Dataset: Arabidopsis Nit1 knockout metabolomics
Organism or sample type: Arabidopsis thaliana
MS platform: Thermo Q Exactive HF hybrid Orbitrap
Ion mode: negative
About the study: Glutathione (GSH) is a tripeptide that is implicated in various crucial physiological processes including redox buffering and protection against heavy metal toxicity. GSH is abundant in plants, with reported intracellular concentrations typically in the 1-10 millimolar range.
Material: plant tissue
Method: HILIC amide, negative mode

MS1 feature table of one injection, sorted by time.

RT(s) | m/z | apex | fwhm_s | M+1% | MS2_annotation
73 | 325.1843 | 1.2e7 | 3 | 20 |
73 | 462.0058 | 5.4e6 | 2 | 18 |
73 | 126.9038 | 3.1e8 | 2 | - |
73 | 271.8439 | 3.7e7 | 2 | - |
73 | 299.8751 | 9.6e6 | 2 | 2 |
73 | 254.8172 | 9.0e6 | 2 | - |
73 | 436.6489 | 4.5e6 | 2 | - |
74 | 311.1687 | 1.6e7 | 2 | 19 |
74 | 254.9816 | 6.6e6 | 2 | - | C6H7O9S-
75 | 315.0294 | 4.8e6 | 2 | 12 |
76 | 112.9843 | 1.2e8 | 2 | 2 |
77 | 287.0021 | 5.7e6 | 2 | 9 |
77 | 219.0142 | 2.1e7 | 2 | 8 | C7H7O8-
77 | 223.0608 | 8.8e6 | 2 | 12 | Sinapic acid, C11H12O5 [M-H]-
77 | 242.1760 | 6.6e6 | 2 | 14 |
77 | 208.9854 | 5.7e6 | 2 | - |
79 | 137.0233 | 8.8e6 | 2 | - |
80 | 417.0596 | 6.6e6 | 2 | 18 |
81 | 274.0723 | 1.3e7 | 2 | 15 | C14H12NO5-
81 | 370.0700 | 1.2e7 | 2 | 17 |
81 | 380.0989 | 9.5e6 | 2 | 18 |
81 | 334.0935 | 8.1e6 | 2 | 18 |
81 | 397.0890 | 5.7e6 | 2 | 17 |
82 | 82.9528 | 8.6e6 | 1 | - |
82 | 163.0239 | 7.7e6 | 2 | - |
82 | 283.9816 | 5.4e6 | 1 | - |
82 | 61.9870 | 5.3e6 | 3 | - |
82 | 186.1129 | 4.9e6 | 1 | 10 |
82 | 226.0032 | 1.7e7 | 2 | 5 |
82 | 175.0240 | 1.1e7 | 2 | 6 |
82 | 350.0883 | 8.9e6 | 2 | 18 |
82 | 263.0158 | 6.9e6 | 2 | 7 |
82 | 244.0614 | 6.6e6 | 2 | 15 | C13H10NO4-
82 | 115.0025 | 5.0e6 | 2 | 3 |
82 | 235.9966 | 4.7e6 | 2 | - |
82 | 304.0828 | 4.7e6 | 2 | 17 |
82 | 340.0594 | 4.3e6 | 2 | - |
83 | 205.0349 | 5.6e6 | 2 | 9 | C7H9O7-
84 | 591.1727 | 8.8e6 | 4 | 30 |
84 | 61.9870 | 4.9e6 | 4 | - |
85 | 129.0182 | 1.2e7 | 2 | 6 | C5H5O4-
90 | 117.0545 | 4.4e6 | 1 | 6 | C5H9O3-
90 | 155.0340 | 9.9e6 | 3 | 8 | C7H7O4-
100 | 134.8642 | 7.5e6 | 3 | - |
100 | 132.8668 | 7.1e6 | 3 | - |
101 | 103.0388 | 5.3e6 | 3 | 5 |
110 | 61.9870 | 4.6e6 | 4 | - |
113 | 61.9870 | 4.5e6 | 4 | - |
115 | 61.9870 | 8.1e6 | 2 | - |
115 | 129.0182 | 6.1e6 | 5 | 6 | C5H5O4-
116 | 61.9870 | 1.2e7 | 4 | - |
117 | 61.9870 | 4.9e7 | 2 | - |
118 | 61.9869 | 9.4e7 | 1 | - |
120 | 61.9869 | 1.8e8 | 3 | - |
120 | 61.9870 | 2.1e8 | 2 | - |
121 | 146.9649 | 4.7e6 | 6 | - |
121 | 61.9869 | 3.0e8 | 2 | - |
122 | 61.9870 | 3.3e8 | 2 | - |
125 | 61.9869 | 5.2e8 | 4 | - |
125 | 480.1361 | 2.3e7 | 6 | 20 |
125 | 146.9649 | 5.5e6 | 4 | - |
125 | 432.1876 | 5.1e6 | 4 | 22 |
127 | 146.9649 | 6.8e6 | 2 | - |
127 | 415.0996 | 5.8e6 | 5 | 19 |
128 | 61.9779 | 8.2e6 | 5 | - |
128 | 61.9851 | 7.2e6 | 6 | - |
128 | 61.9955 | 7.1e6 | 2 | - |
130 | 61.9869 | 7.1e8 | 3 | - |
130 | 448.1826 | 1.0e8 | 4 | 22 |
130 | 346.0780 | 5.7e6 | 4 | 13 |
133 | 61.9869 | 8.5e8 | 4 | - |
134 | 61.9870 | 8.3e8 | 2 | - |
135 | 432.1873 | 6.3e6 | 6 | 23 |
135 | 61.9869 | 9.3e8 | 1 | - |
137 | 61.9869 | 1.1e9 | 1 | - |
138 | 61.9869 | 1.1e9 | 2 | - |
140 | 61.9869 | 1.1e9 | 3 | - |
142 | 61.9870 | 1.1e9 | 2 | - |
142 | 304.0787 | 4.6e6 | 3 | 10 |
143 | 61.9780 | 1.4e7 | 6 | - |
145 | 61.9869 | 1.3e9 | 5 | - |
146 | 146.9649 | 6.9e6 | 15 | - |
147 | 61.9870 | 1.3e9 | 2 | - |
148 | 61.9869 | 1.4e9 | 2 | - |
148 | 146.9649 | 6.8e6 | 2 | - |
148 | 274.1196 | 4.4e6 | 3 | - |
150 | 480.1362 | 4.7e6 | 7 | 17 |
151 | 61.9869 | 1.4e9 | 3 | - |
151 | 425.0689 | 4.6e6 | 13 | - |
152 | 61.9870 | 1.4e9 | 3 | - |
154 | 61.9869 | 1.4e9 | 2 | - |
155 | 448.1827 | 2.1e7 | 6 | 21 |
157 | 61.9869 | 1.5e9 | 4 | - |
158 | 61.9869 | 1.7e9 | 1 | - |
159 | 61.9870 | 1.6e9 | 2 | - |
160 | 61.9869 | 1.6e9 | 3 | - |
162 | 61.9869 | 1.7e9 | 3 | - |
162 | 146.9649 | 9.4e6 | 30 | - |
164 | 61.9869 | 1.7e9 | 1 | - |
165 | 61.9869 | 1.7e9 | 2 | - |
167 | 61.9869 | 1.8e9 | 4 | - |
168 | 61.9861 | 3.4e7 | 4 | - |
168 | 63.9912 | 1.5e7 | 40 | - |
169 | 175.0240 | 8.2e6 | 7 | - |
170 | 61.9870 | 1.6e9 | 2 | - |
171 | 61.9869 | 1.8e9 | 3 | - |
172 | 61.9870 | 1.7e9 | 2 | - |
174 | 61.9869 | 1.8e9 | 2 | - |
175 | 61.9870 | 1.9e9 | 3 | - |
176 | 448.1098 | 1.7e8 | 7 | 19 |
176 | 61.9954 | 1.6e7 | 3 | - |
177 | 61.9957 | 1.9e7 | 7 | - |
177 | 63.9912 | 1.6e7 | 6 | - |
178 | 61.9869 | 1.9e9 | 5 | - |
180 | 61.9869 | 1.8e9 | 2 | - |
182 | 61.9870 | 1.9e9 | 1 | - |
183 | 61.9869 | 1.9e9 | 2 | - |
183 | 448.1827 | 3.1e7 | 5 | 22 |
185 | 61.9870 | 1.9e9 | 2 | - |
186 | 228.0834 | 3.3e7 | 3 | 6 |
188 | 61.9869 | 1.9e9 | 5 | - |
189 | 61.9869 | 2.0e9 | 3 | - |
190 | 146.9649 | 9.8e6 | 18 | - |
190 | 61.9869 | 2.0e9 | 2 | - |
193 | 63.9912 | 1.7e7 | 12 | - |
193 | 61.9870 | 2.0e9 | 3 | - |
193 | 175.0240 | 4.5e6 | 8 | - |
195 | 61.9869 | 2.0e9 | 4 | - |
195 | 61.9869 | 2.0e9 | 4 | - |
196 | 241.9109 | 5.0e6 | 2 | - |
198 | 61.9870 | 2.0e9 | 3 | - |
199 | 61.9869 | 2.1e9 | 3 | - |
200 | 281.0991 | 2.6e7 | 3 | 8 | C9H17N2O8-
200 | 218.1030 | 6.6e6 | 4 | 10 | pantothenic acid, C9H17NO5 [M-H]-
201 | 61.9869 | 2.0e9 | 2 | - |
201 | 449.1134 | 1.2e7 | 9 | 23 |
201 | 230.0127 | 1.1e7 | 3 | 10 |
201 | 61.9869 | 2.0e9 | 3 | - |
204 | 61.9870 | 2.0e9 | 2 | - |
204 | 448.1099 | 6.0e7 | 8 | - |
204 | 61.9869 | 2.0e9 | 2 | - |
205 | 61.9869 | 2.1e9 | 2 | - |
207 | 61.9869 | 2.1e9 | 2 | - |
207 | 448.1827 | 1.6e7 | 10 | 23 |
208 | 61.9869 | 2.1e9 | 4 | - |
208 | 195.9054 | 7.0e6 | 16 | - |
210 | 61.9870 | 2.2e9 | 2 | - |
210 | 161.9127 | 5.5e6 | 8 | - |
211 | 162.9390 | 7.8e6 | 16 | - |
211 | 61.9869 | 2.1e9 | 4 | 0 |
212 | 62.9840 | 9.2e6 | 73 | - |
213 | 61.9870 | 2.0e9 | 2 | 0 |
213 | 128.0341 | 5.5e6 | 7 | - |
213 | 241.8988 | 1.7e7 | 17 | - |
213 | 133.9906 | 1.7e7 | 1 | - |
213 | 211.0356 | 1.6e7 | 1 | - | C8H7N2O5-
213 | 243.8991 | 1.0e7 | 9 | - |
213 | 182.0452 | 8.6e6 | 2 | 8 |
213 | 140.9675 | 7.1e6 | 1 | - |
213 | 181.9944 | 5.7e6 | 1 | - |
213 | 307.0858 | 2.7e7 | 2 | 14 |
213 | 305.0702 | 5.5e6 | 2 | - |
213 | 154.0136 | 5.5e6 | 1 | - |
214 | 61.9869 | 3.2e8 | 3 | - |
214 | 128.0342 | 2.1e7 | 9 | 6 |
218 | 61.9870 | 6.5e7 | 3 | - |
219 | 61.9870 | 4.7e7 | 2 | - |
221 | 61.9870 | 5.1e7 | 2 | - |
223 | 61.9870 | 4.1e7 | 3 | - |
225 | 61.9870 | 3.6e7 | 2 | - |
226 | 61.9870 | 4.0e7 | 8 | - |
229 | 106.9796 | 2.6e7 | 5 | 2 |
231 | 61.9870 | 2.9e7 | 2 | - |
232 | 61.9870 | 3.1e7 | 1 | - |
232 | 89.0231 | 6.0e6 | 27 | 4 |
233 | 117.0181 | 8.5e6 | 2 | - | C4H5O4-
237 | 61.9870 | 2.9e7 | 7 | - |
239 | 117.0181 | 9.3e7 | 6 | 0 | C4H5O4-
239 | 73.0282 | 4.7e6 | 4 | 3 |
240 | 61.9870 | 2.6e7 | 2 | - |
242 | 61.9870 | 2.3e7 | 2 | - |
243 | 61.9870 | 2.6e7 | 2 | - |
245 | 61.9869 | 1.9e7 | 2 | - |
249 | 387.1299 | 7.7e6 | 8 | 17 |
253 | 287.0410 | 6.3e6 | 12 | 13 | C11H11O9-
255 | 61.9870 | 2.8e7 | 2 | - |
255 | 175.0240 | 7.7e6 | 8 | 7 |
255 | 71.0125 | 5.6e6 | 1 | 5 |
256 | 254.0153 | 5.4e7 | 14 | 7 |
256 | 61.9870 | 3.1e7 | 5 | - |
256 | 236.0046 | 7.4e6 | 14 | - |
256 | 226.9961 | 9.6e7 | 7 | 7 |
256 | 173.0083 | 8.7e7 | 9 | 7 |
256 | 129.0182 | 2.9e7 | 10 | 6 | C5H5O4-
256 | 99.0075 | 2.9e7 | 10 | 5 |
256 | 111.0076 | 1.6e7 | 10 | 6 |
256 | 112.9868 | 1.3e7 | 10 | 5 |
256 | 219.0143 | 1.1e7 | 10 | - | C7H7O8-
256 | 191.0191 | 1.0e7 | 10 | 8 | C6H7O7-
256 | 145.0132 | 5.1e6 | 9 | 6 |
258 | 142.9975 | 4.6e7 | 9 | 6 | C5H3O5-
258 | 365.0362 | 1.0e7 | 7 | 14 | C12H13O13-
258 | 347.0257 | 3.1e7 | 7 | 13 | C12H11O12-
258 | 295.0307 | 6.7e6 | 17 | 11 |
258 | 85.0282 | 6.5e6 | 7 | 5 |
258 | 237.0250 | 5.3e6 | 10 | - |
261 | 270.9461 | 2.8e7 | 4 | 7 |
262 | 61.9870 | 2.1e7 | 5 | - |
263 | 207.0294 | 2.1e7 | 5 | 11 | C10H7O5-
265 | 61.9870 | 1.9e7 | 3 | 0 |
265 | 103.0024 | 1.7e7 | 22 | - |
267 | 61.9870 | 1.9e7 | 1 | - |
268 | 134.0461 | 8.3e6 | 7 | 6 |
270 | 61.9870 | 1.8e7 | 8 | - |
275 | 61.9870 | 1.6e7 | 2 | - |
279 | 239.0770 | 4.5e6 | 5 | 11 |
279 | 112.9868 | 9.0e6 | 2 | - |
279 | 71.0125 | 4.5e6 | 2 | - |
281 | 71.0125 | 8.1e6 | 4 | - |
282 | 173.0083 | 1.2e8 | 5 | 7 |
282 | 226.9961 | 1.2e8 | 6 | 7 |
282 | 142.9975 | 6.6e7 | 5 | 6 | C5H3O5-
282 | 347.0256 | 4.4e7 | 4 | 13 | C12H11O12-
282 | 99.0075 | 3.6e7 | 7 | 4 |
282 | 129.0182 | 3.6e7 | 5 | 6 | C5H5O4-
282 | 112.9868 | 1.6e7 | 4 | 5 |
282 | 365.0362 | 1.4e7 | 4 | 12 | C12H13O13-
282 | 191.0191 | 1.3e7 | 5 | 7 | C6H7O7-
282 | 85.0282 | 7.9e6 | 6 | 4 |
282 | 175.0240 | 7.2e6 | 5 | 6 |
282 | 237.0250 | 4.9e6 | 7 | 9 |
282 | 111.0076 | 1.9e7 | 7 | - |
282 | 145.0132 | 5.8e6 | 4 | 7 |
283 | 254.0153 | 7.0e7 | 9 | 7 |
283 | 61.9870 | 2.9e7 | 5 | - |
283 | 219.0142 | 1.3e7 | 7 | 8 | C7H7O8-
283 | 236.0046 | 9.6e6 | 10 | 8 |
283 | 103.0024 | 6.8e6 | 7 | - |
284 | 71.0125 | 4.9e6 | 5 | 5 |
285 | 61.9870 | 2.2e7 | 5 | - |
285 | 128.0342 | 6.4e6 | 60 | 6 |
286 | 476.1090 | 3.3e7 | 7 | 20 | (Methylsulfanyl)octyl glucosinolate, C16H31NO9S3 [M-H]-
293 | 194.1028 | 1.7e7 | 8 | 8 |
293 | 61.9870 | 1.1e7 | 3 | - |
295 | 142.9975 | 2.3e7 | 3 | 5 | C5H3O5-
296 | 577.1570 | 4.7e6 | 4 | 30 |
297 | 239.0771 | 7.6e6 | 5 | 10 |
297 | 61.9870 | 1.3e7 | 2 | - |
298 | 237.0403 | 3.0e7 | 3 | 12 |
298 | 121.0283 | 1.8e7 | 3 | 5 |
299 | 161.9680 | 2.2e7 | 5 | 4 |
299 | 353.9961 | 2.0e7 | 5 | 11 |
299 | 61.9870 | 1.3e7 | 4 | - |
300 | 462.0936 | 1.3e7 | 4 | 17 | 7-methylthioheptyl glucosinolate, C15H29NO9S3 [M-H]-
301 | 61.9870 | 1.1e7 | 2 | - |
302 | 476.1089 | 4.5e7 | 2 | 19 | (Methylsulfanyl)octyl glucosinolate, C16H31NO9S3 [M-H]-
302 | 61.9870 | 1.2e7 | 4 | - |
304 | 61.9869 | 1.7e7 | 2 | - |
304 | 181.0135 | 4.8e6 | 4 | 9 |
304 | 61.9870 | 1.7e7 | 3 | - |
306 | 254.0153 | 2.9e7 | 26 | 7 |
306 | 61.9870 | 1.8e7 | 3 | - |
306 | 226.9961 | 1.5e7 | 25 | 7 |
306 | 364.1252 | 1.1e7 | 5 | 15 | C14H22NO10-
306 | 295.0307 | 7.3e6 | 4 | 10 |
307 | 577.1570 | 5.6e6 | 3 | 28 |
308 | 416.1057 | 6.3e6 | 2 | 18 |
309 | 87.0075 | 5.2e6 | 7 | 3 |
310 | 462.0936 | 2.8e7 | 3 | 17 | 7-methylthioheptyl glucosinolate, C15H29NO9S3 [M-H]-
310 | 96.9588 | 4.5e6 | 3 | - |
311 | 61.9870 | 1.9e7 | 9 | - |
315 | 341.0846 | 1.7e7 | 3 | 12 |
315 | 61.9870 | 1.4e7 | 4 | - |
317 | 477.0643 | 1.2e8 | 4 | 20 |
317 | 96.9588 | 5.1e6 | 2 | - |
319 | 402.0899 | 1.0e7 | 2 | 14 |
320 | 61.9870 | 1.5e7 | 3 | - |
320 | 448.0777 | 9.9e6 | 2 | 16 | Glucolesquerellin, C14H27NO9S3 [M-H]-
321 | 494.0800 | 2.6e7 | 2 | 20 | C18H24NO11S2-
322 | 61.9870 | 1.4e7 | 3 | 0 |
325 | 61.9870 | 1.3e7 | 7 | - |
328 | 480.0641 | 4.3e7 | 3 | 20 | Glucomalcomiin, C17H23NO11S2 [M-H]-
329 | 96.9588 | 4.6e6 | 4 | - |
329 | 339.0720 | 1.6e8 | 5 | 17 | C15H15O9-
329 | 223.0608 | 2.9e7 | 5 | 11 | C11H11O5-
330 | 133.0131 | 1.3e7 | 7 | 5 | C4H5O5-
330 | 422.0588 | 1.3e7 | 4 | 17 | Gluconasturtiin, C15H21NO9S2 [M-H]-
332 | 434.0618 | 8.4e7 | 4 | 16 | C13H24NO9S3-
332 | 61.9870 | 1.4e7 | 3 | - |
332 | 309.1193 | 7.3e6 | 4 | 13 |
332 | 388.0743 | 1.4e7 | 2 | 13 |
333 | 157.0357 | 6.1e7 | 3 | 4 | C4H5N4O3-
333 | 114.0297 | 4.7e6 | 3 | 4 |
333 | 61.9870 | 1.4e7 | 2 | - |
336 | 61.9870 | 1.5e7 | 4 | - |
337 | 61.9870 | 1.6e7 | 3 | - |
338 | 309.1193 | 1.2e7 | 4 | 14 |
340 | 254.0153 | 2.0e7 | 12 | 7 |
340 | 61.9870 | 1.3e7 | 8 | - |
340 | 226.9961 | 7.1e6 | 12 | 7 |
341 | 61.9870 | 1.4e7 | 2 | - |
345 | 420.0463 | 3.8e8 | 3 | 15 |
345 | 500.0034 | 1.1e7 | 3 | 14 |
345 | 96.9588 | 8.9e6 | 4 | - |
349 | 61.9870 | 1.3e7 | 2 | - |
350 | 61.9870 | 1.2e7 | 2 | - |
351 | 61.9870 | 1.3e7 | 1 | - |
352 | 61.9870 | 1.4e7 | 3 | - |
352 | 226.9961 | 9.7e6 | 10 | 7 |
353 | 151.0602 | 7.5e6 | 5 | 6 |
355 | 593.1520 | 8.1e6 | 3 | 30 |
356 | 339.1081 | 4.8e6 | 4 | 19 |
359 | 223.0607 | 1.4e8 | 6 | 12 |
359 | 477.0643 | 9.5e7 | 2 | 20 |
359 | 96.9588 | 2.8e7 | 4 | - |
359 | 437.0396 | 7.6e6 | 5 | 17 |
360 | 679.1526 | 2.1e7 | 6 | 32 | C30H31O18-
360 | 339.0720 | 2.6e8 | 6 | 17 | Sinapoyl malate, C15H16O9 [M-H]-
360 | 224.8657 | 2.7e7 | 2 | - |
360 | 299.9853 | 1.3e7 | 3 | 9 |
360 | 194.9268 | 5.7e6 | 4 | - |
360 | 226.8615 | 5.5e6 | 2 | - |
361 | 447.0538 | 1.8e8 | 3 | 19 |
362 | 531.0995 | 6.7e6 | 10 | 25 |
363 | 406.0306 | 5.6e7 | 2 | 14 | 3-Methylthio-n-propyl glucosinolate, C11H21NO9S3 [M-H]-
363 | 96.9588 | 1.2e7 | 1 | - |
363 | 61.9870 | 7.3e6 | 2 | - |
364 | 61.9870 | 9.8e6 | 3 | - |
367 | 61.9870 | 1.1e7 | 2 | - |
369 | 61.9870 | 1.3e7 | 5 | - |
369 | 226.9961 | 6.2e6 | 8 | 8 |
369 | 254.0153 | 1.8e7 | 8 | 7 |
372 | 61.9870 | 1.0e7 | 3 | - |
373 | 534.1290 | 4.5e6 | 7 | 27 |
375 | 194.0485 | 2.1e9 | 4 | 6 | C6H13NO4S [M-H]-
375 | 389.1060 | 2.0e8 | 3 | 15 |
375 | 79.9560 | 1.7e7 | 4 | - |
375 | 195.0476 | 9.5e6 | 3 | - |
377 | 386.0765 | 3.4e7 | 7 | 14 |
377 | 194.0538 | 2.1e7 | 4 | - |
377 | 194.0581 | 1.7e7 | 5 | - |
377 | 432.1546 | 5.1e6 | 4 | 19 |
378 | 283.1035 | 5.7e6 | 3 | 11 | C10H19O9-
380 | 61.9870 | 7.5e6 | 4 | - |
380 | 61.9870 | 8.2e6 | 2 | - |
384 | 61.9870 | 1.0e7 | 4 | - |
387 | 61.9869 | 8.1e6 | 2 | - |
388 | 339.1085 | 1.3e7 | 3 | 18 |
388 | 61.9870 | 1.0e7 | 5 | - |
388 | 330.0468 | 1.3e7 | 10 | 13 |
390 | 254.0153 | 1.2e7 | 15 | - |
391 | 161.0446 | 4.4e6 | 15 | 8 | C6H9O5-
392 | 61.9870 | 9.2e6 | 2 | - |
393 | 61.9870 | 1.0e7 | 7 | - |
395 | 351.1200 | 4.3e6 | 2 | 17 | C16H19N2O7-
396 | 492.1040 | 8.5e7 | 2 | 20 | (Methylsulfinyl)octyl glucosinolate, C16H31NO10S3 [M-H]-
397 | 194.0486 | 1.8e7 | 5 | - | C6H13NO4S [M-H]-
397 | 337.1044 | 6.3e6 | 2 | 12 |
399 | 61.9870 | 9.8e6 | 3 | - |
399 | 134.8935 | 5.1e6 | 6 | - |
399 | 226.9961 | 8.6e7 | 3 | 7 |
399 | 339.1085 | 2.5e7 | 3 | 18 | C16H19O8-
399 | 160.8411 | 1.0e7 | 7 | - |
399 | 223.0609 | 9.8e6 | 3 | 11 |
399 | 162.8382 | 9.7e6 | 7 | 3 |
399 | 505.1358 | 7.5e6 | 2 | 26 |
399 | 99.0075 | 6.1e6 | 3 | 5 |
399 | 173.0083 | 6.1e6 | 3 | 6 |
399 | 128.0342 | 6.1e6 | 13 | - |
399 | 142.9975 | 4.7e6 | 6 | 6 | C5H3O5-
400 | 339.0722 | 1.8e7 | 3 | 16 |
400 | 343.0671 | 1.4e7 | 2 | 16 |
400 | 301.0930 | 1.8e7 | 2 | 14 | C13H17O8-
400 | 381.0596 | 7.9e6 | 2 | 16 |
400 | 347.0985 | 7.7e6 | 2 | 14 |
400 | 218.0302 | 6.4e6 | 5 | 9 |
400 | 321.0383 | 4.3e6 | 3 | 12 |
401 | 285.0616 | 7.3e7 | 3 | 14 |
401 | 199.8044 | 4.9e6 | 5 | - |
401 | 227.1398 | 5.9e6 | 3 | 13 |
402 | 187.0372 | 1.1e7 | 5 | 6 |
402 | 197.8074 | 1.1e7 | 5 | 2 |
402 | 61.9870 | 8.5e6 | 3 | - |
402 | 195.8103 | 8.1e6 | 5 | - |
402 | 151.0602 | 5.1e6 | 4 | 5 |
404 | 141.0659 | 7.2e6 | 2 | 7 |
404 | 169.0398 | 2.6e7 | 2 | 10 |
406 | 164.0708 | 7.6e6 | 3 | 10 | C9H11NO2 [M-H]-
415 | 296.8822 | 3.1e7 | 6 | 5 |
415 | 464.8051 | 8.0e6 | 6 | 7 |
415 | 128.9583 | 1.9e8 | 9 | 2 |
415 | 380.8438 | 1.8e7 | 6 | 6 |
415 | 212.9204 | 1.1e7 | 7 | 4 |
415 | 548.7669 | 5.1e6 | 6 | 7 |
432 | 61.9870 | 8.0e6 | 7 | - |
435 | 133.0495 | 4.8e6 | 7 | - |
438 | 61.9870 | 1.7e7 | 2 | - |
438 | 328.1073 | 9.8e6 | 2 | 14 |
438 | 133.0495 | 6.0e6 | 2 | - |
438 | 89.0231 | 1.1e7 | 2 | - |
